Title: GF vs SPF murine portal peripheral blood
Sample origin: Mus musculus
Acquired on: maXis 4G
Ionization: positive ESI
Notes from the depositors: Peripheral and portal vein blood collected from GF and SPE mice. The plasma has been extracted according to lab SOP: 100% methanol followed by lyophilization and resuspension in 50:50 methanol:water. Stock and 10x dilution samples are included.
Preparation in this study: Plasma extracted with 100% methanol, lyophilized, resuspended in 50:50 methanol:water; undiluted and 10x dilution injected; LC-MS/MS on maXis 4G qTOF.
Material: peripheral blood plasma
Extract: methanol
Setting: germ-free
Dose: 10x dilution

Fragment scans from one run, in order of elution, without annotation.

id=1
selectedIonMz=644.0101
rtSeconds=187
n	m/e	relative abundance
1	113.072	1184
2	131.003	2150
3	253.000	1930
4	255.084	1316
5	258.053	1053
6	278.843	965
7	296.942	2106
8	305.788	1184
9	317.879	1404
10	344.411	1536
11	344.984	1009
12	347.154	1622
13	393.301	1622
14	396.794	1404
15	400.886	1140
16	401.178	1140
17	414.960	526
18	443.795	1228
19	445.492	1842
20	477.356	2062
21	478.303	1448
22	478.433	2150
23	478.972	965
24	493.891	746
25	494.129	1184
26	503.264	482
27	507.914	1096
28	527.429	1228
29	542.901	2280
30	566.952	614
31	619.479	1492
32	620.576	1492
33	631.446	1842
34	644.018	10000
$$$$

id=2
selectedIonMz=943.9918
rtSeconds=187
n	m/e	relative abundance
1	83.020	1394
2	215.068	637
3	229.918	1091
4	275.776	697
5	325.181	697
6	352.730	667
7	467.801	1121
8	497.839	1152
9	552.946	1212
10	586.852	1061
11	595.088	788
12	601.813	879
13	614.363	1758
14	623.028	424
15	647.510	1091
16	675.275	1212
17	740.729	1030
18	742.805	454
19	745.776	1212
20	766.321	1212
21	767.867	1091
22	799.246	697
23	799.688	667
24	813.969	424
25	845.718	606
26	846.651	545
27	923.002	424
28	928.618	697
29	943.987	10000
$$$$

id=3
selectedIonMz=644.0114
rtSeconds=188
n	m/e	relative abundance
1	131.001	1199
2	260.004	1024
3	290.944	731
4	299.928	877
5	320.977	1111
6	334.908	1521
7	351.079	585
8	362.886	1521
9	372.913	702
10	373.790	760
11	391.908	994
12	414.840	1111
13	415.826	643
14	417.111	731
15	441.163	877
16	442.057	760
17	443.201	1053
18	451.960	673
19	452.027	643
20	452.386	1404
21	485.854	789
22	499.747	906
23	502.848	848
24	517.924	818
25	529.345	906
26	533.038	877
27	535.906	702
28	569.827	702
29	583.926	760
30	595.549	1082
31	598.359	994
32	606.965	848
33	618.732	1111
34	623.051	643
35	624.079	585
36	644.009	10000
$$$$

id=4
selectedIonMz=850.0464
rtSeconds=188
n	m/e	relative abundance
1	196.017	373
2	204.950	460
3	206.907	348
4	212.918	522
5	225.928	398
6	228.913	857
7	233.047	422
8	236.963	671
9	246.918	311
10	256.942	323
11	257.946	335
12	289.002	335
13	319.835	422
14	326.056	422
15	338.824	398
16	340.937	335
17	343.894	460
18	355.961	360
19	436.271	373
20	436.924	335
21	457.779	385
22	521.960	335
23	543.971	360
24	554.950	335
25	585.982	410
26	635.973	981
27	638.294	360
28	644.044	348
29	655.989	534
30	689.749	422
31	691.243	335
32	700.328	497
33	808.003	10000
34	808.996	1577
35	810.992	335
36	850.052	1392
$$$$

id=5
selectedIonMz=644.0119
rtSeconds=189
n	m/e	relative abundance
1	112.030	1490
2	207.008	1106
3	291.757	697
4	299.043	889
5	327.031	433
6	330.801	601
7	349.892	961
8	392.110	793
9	402.829	625
10	417.400	1058
11	422.057	865
12	431.462	361
13	448.694	433
14	454.832	1034
15	458.424	1058
16	465.957	745
17	475.957	505
18	482.023	577
19	482.481	697
20	494.342	457
21	495.952	505
22	499.381	817
23	501.779	481
24	512.959	457
25	513.354	961
26	527.014	649
27	529.927	673
28	538.651	961
29	548.889	288
30	550.990	817
31	555.128	625
32	579.982	721
33	591.897	697
34	622.025	385
35	629.942	745
36	644.014	10000
$$$$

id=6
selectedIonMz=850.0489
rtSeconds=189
n	m/e	relative abundance
1	80.951	506
2	153.985	468
3	165.952	481
4	170.091	468
5	173.992	684
6	184.964	506
7	211.090	481
8	218.970	582
9	227.096	468
10	230.916	468
11	236.962	570
12	238.955	481
13	245.940	798
14	299.924	608
15	319.933	836
16	330.857	481
17	371.944	468
18	377.041	481
19	408.993	468
20	414.976	494
21	431.971	456
22	545.602	405
23	597.648	418
24	607.016	557
25	611.862	506
26	645.043	418
27	675.976	709
28	676.363	481
29	693.995	962
30	697.820	418
31	707.526	506
32	712.513	430
33	712.791	430
34	807.998	10000
35	809.000	1292
36	850.040	1266
$$$$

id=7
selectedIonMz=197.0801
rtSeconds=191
n	m/e	relative abundance
1	108.969	341
2	109.944	540
3	111.044	654
4	123.040	2500
5	124.113	909
6	131.067	938
7	137.053	909
8	146.962	1250
9	148.057	2102
10	151.983	710
11	155.966	966
12	157.999	625
13	162.929	1023
14	165.010	795
15	183.922	1335
16	186.974	1108
17	187.014	1051
18	192.055	1136
19	197.079	10000
$$$$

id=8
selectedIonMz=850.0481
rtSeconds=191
n	m/e	relative abundance
1	115.035	762
2	149.950	541
3	185.960	812
4	212.905	558
5	225.928	643
6	229.111	491
7	232.921	947
8	234.965	626
9	235.011	491
10	246.931	1032
11	248.930	694
12	266.938	541
13	268.015	677
14	270.995	575
15	288.928	643
16	297.947	508
17	299.930	947
18	319.941	508
19	320.923	575
20	328.959	762
21	360.938	575
22	431.943	508
23	431.975	541
24	519.388	575
25	561.714	474
26	615.307	558
27	641.496	914
28	654.334	795
29	675.990	1608
30	693.968	491
31	701.745	660
32	715.953	508
33	724.765	491
34	807.942	626
35	808.001	10000
36	808.996	2825
$$$$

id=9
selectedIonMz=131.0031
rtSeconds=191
n	m/e	relative abundance
1	79.001	5354
2	80.997	3333
3	84.014	2727
4	84.963	10000
5	87.006	4545
6	88.006	3838
7	88.982	3131
8	90.906	3333
9	90.978	3030
10	96.009	5960
11	99.023	3737
12	102.099	5354
13	104.010	3434
14	106.995	2727
15	107.956	3939
16	113.060	2727
17	120.025	4545
18	122.018	2626
19	131.002	7677
$$$$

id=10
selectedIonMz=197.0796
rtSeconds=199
n	m/e	relative abundance
1	83.011	783
2	86.020	743
3	103.081	803
4	123.043	4116
5	153.979	723
6	154.939	864
7	156.961	743
8	158.008	944
9	172.993	763
10	173.091	803
11	174.973	743
12	177.956	643
13	179.077	944
14	180.971	844
15	197.078	10000
$$$$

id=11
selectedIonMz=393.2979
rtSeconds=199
n	m/e	relative abundance
1	87.024	831
2	102.056	886
3	115.056	859
4	139.006	886
5	149.008	609
6	149.030	997
7	163.043	776
8	184.077	748
9	200.853	1053
10	204.950	776
11	208.830	886
12	209.017	665
13	227.922	831
14	236.956	443
15	247.996	693
16	261.881	1025
17	267.101	720
18	276.914	776
19	278.879	748
20	293.072	997
21	296.983	1053
22	304.988	831
23	309.043	609
24	317.229	803
25	318.841	416
26	327.225	886
27	329.164	1219
28	331.948	831
29	339.832	1329
30	341.817	554
31	346.877	1412
32	356.103	1274
33	365.067	665
34	365.932	1302
35	390.200	554
36	393.299	10000
$$$$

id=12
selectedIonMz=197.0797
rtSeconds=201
n	m/e	relative abundance
1	76.042	707
2	95.017	670
3	111.027	235
4	112.026	851
5	114.953	526
6	115.958	435
7	118.090	670
8	123.083	1014
9	124.987	381
10	125.020	417
11	130.997	598
12	131.956	580
13	138.963	235
14	139.010	526
15	139.037	580
16	149.955	254
17	152.966	616
18	153.949	507
19	154.941	544
20	157.929	453
21	158.040	688
22	169.018	489
23	172.029	526
24	172.951	544
25	172.980	779
26	174.010	688
27	176.089	688
28	179.068	996
29	197.079	10000
$$$$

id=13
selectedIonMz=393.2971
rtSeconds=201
n	m/e	relative abundance
1	138.136	632
2	159.032	1184
3	169.136	1289
4	174.871	737
5	174.936	947
6	199.011	974
7	244.968	632
8	275.041	553
9	282.817	947
10	291.104	1237
11	294.904	737
12	294.957	1053
13	294.999	974
14	307.129	684
15	309.106	316
16	319.129	974
17	330.925	579
18	335.039	632
19	348.200	789
20	353.086	1132
21	362.819	842
22	379.858	763
23	393.303	10000
$$$$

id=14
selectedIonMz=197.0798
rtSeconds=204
n	m/e	relative abundance
1	83.012	999
2	84.017	491
3	84.960	508
4	97.067	541
5	105.962	474
6	111.084	423
7	113.966	609
8	114.921	440
9	115.957	1201
10	123.043	1895
11	124.046	660
12	125.039	728
13	125.967	491
14	128.950	592
15	139.043	575
16	140.065	541
17	146.021	525
18	149.010	355
19	156.965	694
20	160.024	491
21	162.900	558
22	163.073	541
23	166.071	694
24	168.065	541
25	171.965	525
26	172.951	609
27	173.973	626
28	174.982	541
29	176.994	457
30	179.106	321
31	182.965	880
32	184.992	575
33	193.039	558
34	197.079	10000
$$$$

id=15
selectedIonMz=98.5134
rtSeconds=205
n	m/e	relative abundance
1	78.001	1135
2	80.975	981
3	86.006	644
4	87.006	5430
5	88.024	1565
6	96.011	10000
$$$$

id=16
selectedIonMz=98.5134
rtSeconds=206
n	m/e	relative abundance
1	78.000	2040
2	86.024	1608
3	87.005	10000
4	87.050	2354
5	88.025	1569
6	88.955	1569
7	96.010	8823
$$$$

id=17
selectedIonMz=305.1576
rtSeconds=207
n	m/e	relative abundance
1	83.090	769
2	99.987	728
3	128.968	915
4	130.160	2183
5	136.934	665
6	144.950	624
7	150.970	645
8	157.015	603
9	159.950	831
10	159.972	748
11	164.858	645
12	168.127	769
13	169.954	561
14	171.982	853
15	173.965	790
16	181.895	665
17	196.977	561
18	205.034	478
19	211.065	665
20	215.129	665
21	222.981	1268
22	227.070	665
23	229.061	645
24	234.014	499
25	249.166	831
26	259.939	624
27	263.910	769
28	269.171	457
29	271.006	499
30	284.988	665
31	286.276	665
32	287.041	582
33	287.138	915
34	289.209	603
35	300.885	624
36	305.156	10000
$$$$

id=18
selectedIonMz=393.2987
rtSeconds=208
n	m/e	relative abundance
1	139.008	997
2	163.035	876
3	163.952	754
4	176.972	827
5	179.032	511
6	192.893	876
7	193.006	900
8	202.963	754
9	209.080	1071
10	223.974	1168
11	230.015	827
12	235.004	681
13	258.915	487
14	264.911	851
15	270.906	608
16	282.944	1046
17	303.153	900
18	304.992	414
19	309.153	706
20	314.942	803
21	319.022	803
22	319.085	389
23	328.182	657
24	330.957	876
25	331.209	560
26	332.013	560
27	334.162	389
28	345.229	779
29	346.781	584
30	363.024	560
31	364.029	949
32	367.021	511
33	370.037	438
34	374.950	657
35	393.297	10000
$$$$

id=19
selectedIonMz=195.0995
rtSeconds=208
n	m/e	relative abundance
1	82.935	471
2	83.011	485
3	83.928	457
4	97.070	619
5	107.083	457
6	108.964	1238
7	109.960	1602
8	110.955	363
9	113.938	592
10	121.067	350
11	125.936	404
12	131.002	431
13	131.031	175
14	134.900	404
15	135.044	3191
16	138.064	956
17	139.009	498
18	141.974	471
19	142.051	619
20	143.996	498
21	146.983	350
22	149.008	283
23	149.102	229
24	151.951	592
25	152.955	498
26	153.950	915
27	154.939	377
28	159.065	579
29	163.061	714
30	164.931	552
31	165.031	444
32	171.960	1454
33	172.991	444
34	195.101	10000
$$$$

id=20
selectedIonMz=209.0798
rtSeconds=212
n	m/e	relative abundance
1	84.959	1553
2	94.998	616
3	123.043	1119
4	125.983	685
5	131.001	1598
6	138.966	639
7	147.049	753
8	149.011	1050
9	149.115	753
10	153.055	1027
11	160.037	731
12	160.906	594
13	162.047	776
14	162.969	708
15	166.960	1050
16	168.083	822
17	174.992	594
18	176.982	685
19	185.023	731
20	186.110	822
21	191.079	639
22	193.133	822
23	203.002	1278
24	209.078	10000
$$$$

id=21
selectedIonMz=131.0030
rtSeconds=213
n	m/e	relative abundance
1	80.935	2653
2	82.980	2109
3	84.961	10000
4	86.102	2314
5	89.947	2042
6	89.996	748
7	95.933	2653
8	97.027	1701
9	98.980	3130
10	102.022	1565
11	104.010	1973
12	106.028	1973
13	106.941	1973
14	108.043	2517
15	112.924	2178
16	112.991	5853
17	113.967	5985
18	121.053	2586
19	121.965	3402
20	122.007	1701
21	122.024	2178
22	128.951	3199
23	131.002	4968
$$$$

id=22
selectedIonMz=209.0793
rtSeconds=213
n	m/e	relative abundance
1	105.056	790
2	117.089	427
3	123.041	620
4	130.995	684
5	131.113	812
6	149.130	684
7	151.039	705
8	153.130	684
9	162.187	256
10	166.950	854
11	166.976	769
12	183.038	705
13	184.987	940
14	187.056	1089
15	191.076	1089
16	204.998	513
17	209.078	10000
$$$$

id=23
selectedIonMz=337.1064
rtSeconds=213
n	m/e	relative abundance
1	80.948	779
2	99.989	754
3	109.111	584
4	135.994	949
5	149.012	803
6	152.053	681
7	166.983	730
8	181.085	779
9	191.007	974
10	193.994	1313
11	202.040	1362
12	202.959	974
13	203.036	949
14	206.013	827
15	209.034	851
16	218.877	1558
17	228.988	949
18	229.081	681
19	232.861	584
20	234.954	608
21	240.934	608
22	243.124	851
23	248.928	827
24	263.986	754
25	271.207	706
26	284.815	706
27	296.985	876
28	301.102	657
29	304.079	827
30	311.895	754
31	313.928	1022
32	322.046	462
33	324.872	827
34	331.185	608
35	335.148	1144
36	337.108	10000
$$$$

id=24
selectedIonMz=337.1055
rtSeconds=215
n	m/e	relative abundance
1	89.064	1700
2	114.957	1067
3	115.959	1033
4	149.014	900
5	155.012	2134
6	156.033	1500
7	158.928	1100
8	163.006	1200
9	171.033	1267
10	179.021	1100
11	180.072	1400
12	180.869	900
13	182.964	667
14	191.042	1166
15	192.878	933
16	199.064	1367
17	205.983	1333
18	207.116	1100
19	210.994	1033
20	240.901	833
21	241.076	1700
22	244.951	767
23	247.990	933
24	256.067	967
25	259.104	1033
26	277.137	600
27	290.067	867
28	303.110	900
29	307.850	867
30	312.955	1700
31	319.134	1367
32	331.220	1666
33	337.108	10000
$$$$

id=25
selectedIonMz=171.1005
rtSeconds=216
n	m/e	relative abundance
1	78.996	1191
2	90.905	1035
3	99.050	1035
4	108.965	1191
5	109.960	1160
6	110.977	1567
7	111.082	1724
8	112.026	1473
9	119.019	533
10	126.116	659
11	130.959	941
12	131.932	1411
13	132.004	1129
14	134.103	815
15	137.037	1160
16	141.096	1317
17	147.993	659
18	148.017	3230
19	149.016	1129
20	149.944	1630
21	150.016	972
22	151.951	502
23	152.952	1066
24	153.025	1473
25	153.093	2289
26	153.945	721
27	155.040	1097
28	165.014	1066
29	171.100	10000
$$$$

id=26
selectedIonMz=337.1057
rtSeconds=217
n	m/e	relative abundance
1	84.961	2024
2	115.956	1129
3	157.013	506
4	157.053	1323
5	160.995	973
6	171.040	1439
7	195.968	1050
8	196.100	1439
9	205.039	817
10	210.855	1168
11	217.993	1089
12	222.937	934
13	226.826	934
14	232.960	1245
15	253.875	1478
16	255.180	2529
17	258.007	1284
18	261.097	1713
19	262.998	1750
20	268.062	1401
21	275.963	1245
22	289.871	778
23	294.893	1362
24	294.987	1478
25	295.119	1750
26	296.970	1050
27	298.971	1284
28	307.953	1478
29	308.947	1284
30	329.219	1129
31	331.389	1129
32	331.895	739
33	337.105	10000
$$$$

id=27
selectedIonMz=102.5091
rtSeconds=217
n	m/e	relative abundance
1	79.019	6680
2	88.025	10000
3	97.030	3972
$$$$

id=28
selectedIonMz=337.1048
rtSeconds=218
n	m/e	relative abundance
1	122.976	939
2	133.087	1198
3	133.975	1230
4	146.901	1456
5	148.053	939
6	148.990	1198
7	166.980	906
8	167.010	1359
9	169.907	1133
10	171.097	1554
11	177.981	971
12	181.088	777
13	184.879	615
14	190.959	1068
15	191.066	1294
16	205.000	777
17	211.047	1423
18	220.882	1068
19	231.984	1165
20	232.029	1230
21	236.916	1456
22	241.949	647
23	245.078	777
24	271.870	809
25	278.243	745
26	279.958	647
27	281.948	2136
28	283.088	745
29	294.878	712
30	301.038	809
31	310.901	1100
32	310.945	1650
33	313.202	1359
34	325.109	1036
35	333.162	712
36	337.107	10000
$$$$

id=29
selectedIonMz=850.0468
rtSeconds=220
n	m/e	relative abundance
1	227.917	581
2	228.926	414
3	237.968	569
4	243.936	569
5	258.971	581
6	268.918	426
7	278.926	478
8	329.970	400
9	330.950	478
10	349.167	465
11	361.018	672
12	367.980	917
13	371.929	426
14	440.983	426
15	446.780	530
16	460.199	465
17	506.525	517
18	513.173	465
19	518.984	465
20	523.956	646
21	595.682	517
22	618.354	504
23	623.027	478
24	635.959	400
25	644.019	400
26	659.857	414
27	670.906	400
28	675.964	995
29	676.989	788
30	695.344	491
31	704.867	788
32	706.169	465
33	754.880	478
34	808.007	10000
35	809.003	1705
36	850.043	1874
$$$$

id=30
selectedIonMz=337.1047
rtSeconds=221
n	m/e	relative abundance
1	109.073	1263
2	117.002	1047
3	123.043	1227
4	149.014	1481
5	157.017	2058
6	167.041	1335
7	170.047	650
8	173.025	1335
9	178.995	1625
10	186.916	1769
11	209.029	1481
12	210.988	867
13	211.918	1047
14	212.856	830
15	215.055	939
16	216.976	1335
17	222.941	1805
18	227.115	1913
19	229.078	1011
20	249.003	794
21	255.023	939
22	256.910	686
23	270.971	1335
24	278.995	1155
25	279.081	939
26	283.002	903
27	284.019	1516
28	288.080	1625
29	294.234	939
30	294.930	1011
31	297.004	975
32	318.938	830
33	326.971	1300
34	331.225	2708
35	331.930	650
36	337.105	10000
$$$$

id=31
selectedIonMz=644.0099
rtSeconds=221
n	m/e	relative abundance
1	131.002	942
2	143.863	1039
3	191.118	746
4	198.114	1591
5	204.859	779
6	243.890	876
7	266.045	1071
8	269.001	974
9	277.021	942
10	287.019	1169
11	287.053	844
12	299.008	1039
13	305.138	1169
14	328.955	1071
15	359.822	1039
16	376.786	1266
17	382.057	1201
18	442.036	1071
19	448.756	1266
20	462.466	1104
21	493.455	1104
22	496.993	974
23	502.875	812
24	504.895	812
25	517.488	1624
26	528.372	1071
27	533.515	1721
28	542.916	812
29	548.549	2013
30	574.019	909
31	587.039	974
32	590.955	1169
33	604.703	812
34	608.156	876
35	640.993	974
36	644.015	10000
$$$$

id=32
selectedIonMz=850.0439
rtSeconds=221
n	m/e	relative abundance
1	116.031	622
2	139.006	933
3	153.988	809
4	175.993	1011
5	190.950	498
6	197.956	638
7	207.921	762
8	210.921	731
9	212.918	435
10	227.086	606
11	245.931	435
12	247.993	482
13	298.881	544
14	314.030	1011
15	320.842	498
16	349.985	498
17	352.889	544
18	353.996	467
19	358.914	746
20	369.448	498
21	425.253	467
22	431.837	482
23	451.951	669
24	577.232	467
25	590.024	529
26	611.331	467
27	648.922	715
28	681.891	513
29	683.293	513
30	695.995	793
31	710.296	700
32	772.327	653
33	807.996	10000
34	809.010	3018
35	810.024	513
36	850.054	2676
$$$$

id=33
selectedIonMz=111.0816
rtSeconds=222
n	m/e	relative abundance
1	75.011	1000
2	78.001	1613
3	81.008	816
4	87.004	10000
5	88.005	878
6	89.006	1102
7	93.024	1632
8	94.029	653
9	96.011	3735
10	97.027	694
11	98.006	898
12	99.013	776
13	99.055	633
14	106.018	837
15	108.959	1000
16	111.081	3999
$$$$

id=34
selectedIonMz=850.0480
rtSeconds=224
n	m/e	relative abundance
1	157.015	586
2	168.083	765
3	175.991	603
4	206.990	684
5	227.097	521
6	227.925	1157
7	228.913	603
8	248.917	831
9	253.882	651
10	255.931	619
11	268.951	586
12	295.115	537
13	319.936	603
14	328.976	668
15	337.147	651
16	339.934	994
17	379.864	521
18	388.993	684
19	394.112	554
20	425.970	814
21	429.957	651
22	438.445	700
23	441.976	586
24	476.816	603
25	601.964	554
26	622.023	1433
27	623.414	847
28	634.748	651
29	654.790	880
30	675.979	1873
31	775.427	603
32	807.935	554
33	808.005	10000
34	808.106	554
35	808.996	1271
36	850.055	1384
$$$$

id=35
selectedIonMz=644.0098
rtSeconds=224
n	m/e	relative abundance
1	137.085	1085
2	149.026	994
3	167.000	1416
4	175.024	1115
5	187.066	1085
6	191.023	994
7	194.920	1085
8	259.847	1054
9	293.979	1626
10	344.779	1024
11	396.862	1506
12	415.005	1506
13	444.091	1085
14	452.934	1656
15	452.970	1837
16	456.278	1235
17	460.860	1295
18	467.413	1144
19	474.541	1205
20	476.946	1175
21	478.728	1115
22	478.849	994
23	480.907	1024
24	498.442	1024
25	507.185	1385
26	523.994	1476
27	528.516	1626
28	528.793	1205
29	530.953	1747
30	540.374	1235
31	567.946	1085
32	592.621	1506
33	598.028	1235
34	622.942	1416
35	627.218	1175
36	644.011	10000
$$$$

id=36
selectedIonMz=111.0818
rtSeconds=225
n	m/e	relative abundance
1	78.001	932
2	81.012	1083
3	81.068	1033
4	81.938	1184
5	82.998	1008
6	84.016	2568
7	87.004	9370
8	88.007	1788
9	89.003	856
10	93.007	1209
11	93.024	1133
12	94.025	881
13	96.011	10000
14	96.995	731
15	97.031	907
16	98.003	706
17	98.021	1284
18	98.999	2644
19	99.017	3904
20	99.953	655
21	100.947	554
22	108.020	983
23	111.078	4106
$$$$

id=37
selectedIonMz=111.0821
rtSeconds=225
n	m/e	relative abundance
1	75.011	328
2	78.002	1069
3	78.999	779
4	79.019	347
5	82.997	1144
6	84.016	732
7	87.005	10000
8	87.026	460
9	87.102	394
10	88.006	882
11	88.024	751
12	90.013	525
13	93.026	403
14	96.011	6924
15	97.010	507
16	97.035	432
17	98.033	300
18	99.015	2505
19	105.015	507
20	106.016	422
21	106.035	441
22	111.081	4297
$$$$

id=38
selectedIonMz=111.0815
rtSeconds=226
n	m/e	relative abundance
1	78.001	1096
2	81.011	401
3	82.998	878
4	84.946	369
5	87.006	10000
6	88.024	825
7	89.922	358
8	93.023	1270
9	93.071	347
10	95.976	369
11	96.011	4446
12	96.063	434
13	96.113	336
14	97.011	1085
15	98.031	510
16	99.018	3103
17	102.026	401
18	105.015	976
19	107.013	542
20	109.036	401
21	111.082	3135
$$$$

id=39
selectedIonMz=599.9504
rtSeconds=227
n	m/e	relative abundance
1	86.098	6479
2	87.102	2146
3	120.081	3647
4	155.114	2361
5	171.076	4421
6	195.087	1846
7	215.911	1545
8	217.084	6226
9	226.080	1588
10	232.103	1631
11	243.094	1716
12	262.085	1760
13	318.955	1846
14	331.168	5537
15	332.169	1846
16	341.933	1588
17	362.183	1631
18	364.918	1631
19	378.712	4248
20	388.216	2532
21	428.497	1760
22	445.254	10000
23	446.253	2617
24	452.903	1974
25	461.245	1674
26	491.935	1631
27	555.281	1674
28	556.593	1588
29	561.005	1716
30	561.769	1631
31	569.267	3562
32	575.292	1674
33	589.262	1974
34	593.608	1631
35	593.941	2661
36	594.295	2189
$$$$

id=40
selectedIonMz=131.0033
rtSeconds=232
n	m/e	relative abundance
1	75.020	1287
2	80.993	2871
3	84.959	10000
4	86.976	2178
5	88.026	2375
6	88.958	5644
7	88.982	3661
8	90.904	5941
9	93.020	4555
10	99.046	3267
11	101.940	3860
12	104.005	2375
13	106.031	2475
14	107.950	5543
15	110.015	3763
16	111.020	1287
17	113.002	2871
18	113.970	4751
19	117.007	3366
20	118.049	4751
21	121.970	7620
22	122.019	1485
23	126.999	3267
24	129.032	4852
25	129.098	3366
26	131.002	5742
$$$$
